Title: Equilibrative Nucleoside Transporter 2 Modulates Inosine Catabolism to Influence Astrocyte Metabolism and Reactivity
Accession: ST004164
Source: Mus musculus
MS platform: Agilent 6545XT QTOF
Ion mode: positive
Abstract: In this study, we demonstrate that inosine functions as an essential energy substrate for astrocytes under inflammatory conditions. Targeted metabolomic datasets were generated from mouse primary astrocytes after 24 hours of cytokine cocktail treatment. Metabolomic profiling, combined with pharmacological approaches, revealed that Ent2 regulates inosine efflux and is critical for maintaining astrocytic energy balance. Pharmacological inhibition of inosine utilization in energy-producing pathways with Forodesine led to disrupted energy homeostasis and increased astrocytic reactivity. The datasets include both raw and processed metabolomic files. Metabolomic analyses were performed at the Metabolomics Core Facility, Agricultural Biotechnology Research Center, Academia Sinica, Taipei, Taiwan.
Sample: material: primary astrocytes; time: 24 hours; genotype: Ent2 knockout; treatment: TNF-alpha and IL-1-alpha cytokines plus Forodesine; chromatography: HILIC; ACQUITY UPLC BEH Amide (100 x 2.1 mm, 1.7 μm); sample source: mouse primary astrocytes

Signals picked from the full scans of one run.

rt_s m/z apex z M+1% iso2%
143 81.045 2.2e3 - - -
143 223.021 1.7e3 - - -
143 227.223 2.9e4 - - -
143 220.118 7.1e3 1 10 7
143 112.112 4.4e3 1 11 -
143 127.086 3.5e3 - - -
143 169.097 1.8e3 - - -
144 84.081 3.9e4 - - -
144 129.139 1.1e4 - - -
144 146.165 7.5e3 1 9 -
144 98.096 7.3e3 - - -
144 187.108 4.3e3 1 8 -
144 115.123 3.1e3 - - -
144 242.099 2.9e3 - - -
144 139.097 3.4e3 - - -
145 127.123 4.7e3 - - -
145 500.137 3.0e3 1 22 -
145 122.081 2.1e3 - - -
146 189.033 3.4e3 - - -
146 282.119 2.1e3 1 16 -
146 150.077 1.7e3 - - -
146 335.106 1.6e3 - - -
147 187.071 1.7e3 - - -
150 75.986 1.3e5 1 1 3
150 216.042 8.4e3 - - -
150 170.037 8.3e3 1 10 35
150 76.997 4.8e3 - - -
150 203.223 4.6e3 - - -
150 199.016 3.2e3 - - -
150 203.048 2.4e3 - - -
150 218.039 2.0e3 - - -
150 157.004 2.0e3 - - -
150 260.006 1.7e3 - - -
151 75.001 1.7e5 - - -
152 215.223 2.8e4 - - -
152 93.012 1.8e6 1 1 3
152 92.028 3.1e4 - - -
152 158.118 3.8e3 - - -
152 171.077 1.7e3 - - -
153 330.059 3.6e3 - - -
153 218.139 6.5e4 1 6 1
153 85.028 6.0e3 1 6 -
153 336.068 4.3e3 1 11 -
154 216.226 2.0e3 - - -
154 139.050 1.7e3 - - -
155 239.106 2.3e4 1 6 3
155 141.065 4.7e3 - - -
155 261.088 2.5e3 - - -
156 144.102 2.3e3 - - -
157 75.055 6.1e4 - - -
158 120.091 1.8e3 - - -
160 260.069 6.1e3 1 9 -
160 111.091 5.0e3 - - -
161 118.087 8.3e5 1 4 -
161 170.129 4.8e3 - - -
161 89.042 3.1e3 - - -
161 204.116 2.7e4 1 7 3
161 114.103 1.3e4 - - -
161 187.090 7.2e3 1 8 -
161 156.048 5.9e3 - - -
161 173.074 5.5e3 1 7 -
161 224.128 4.0e3 - - -
161 114.037 1.8e3 - - -
162 97.076 2.0e3 - - -
164 273.175 4.1e4 1 10 2
164 90.091 2.2e3 - - -
165 773.075 2.1e3 1 20 23
165 130.050 5.9e3 1 6 -
165 251.036 2.9e3 - - -
165 136.075 2.5e3 - - -
165 84.045 2.3e3 - - -
165 523.046 2.3e3 1 14 20
165 211.069 2.1e3 - - -
166 216.171 3.0e4 1 8 -
166 74.096 2.6e3 - - -
167 189.134 5.2e3 - - -
167 266.233 2.1e3 1 15 -
167 92.028 4.9e4 - - -
167 129.102 2.0e3 - - -
168 262.164 8.8e3 1 13 -
168 99.092 4.4e3 - - -
168 276.138 2.0e3 - - -
169 155.118 6.5e4 1 6 -
169 172.145 3.0e4 1 6 -
169 127.086 4.1e3 - - -
169 138.055 3.4e3 - - -
169 158.165 1.9e4 1 8 -
169 72.081 8.4e3 1 9 -
169 112.112 3.1e3 - - -
170 129.139 9.4e3 - - -
170 229.155 3.2e3 1 12 -
170 227.187 1.8e3 1 16 -
170 215.223 2.2e4 1 8 -
170 146.165 8.4e3 1 7 -
170 169.985 4.4e3 - - -
170 203.223 3.3e3 - - -
170 241.154 2.1e3 1 17 -
171 204.123 1.1e5 1 6 -
171 170.129 1.4e4 - - -
171 85.028 1.3e4 - - -
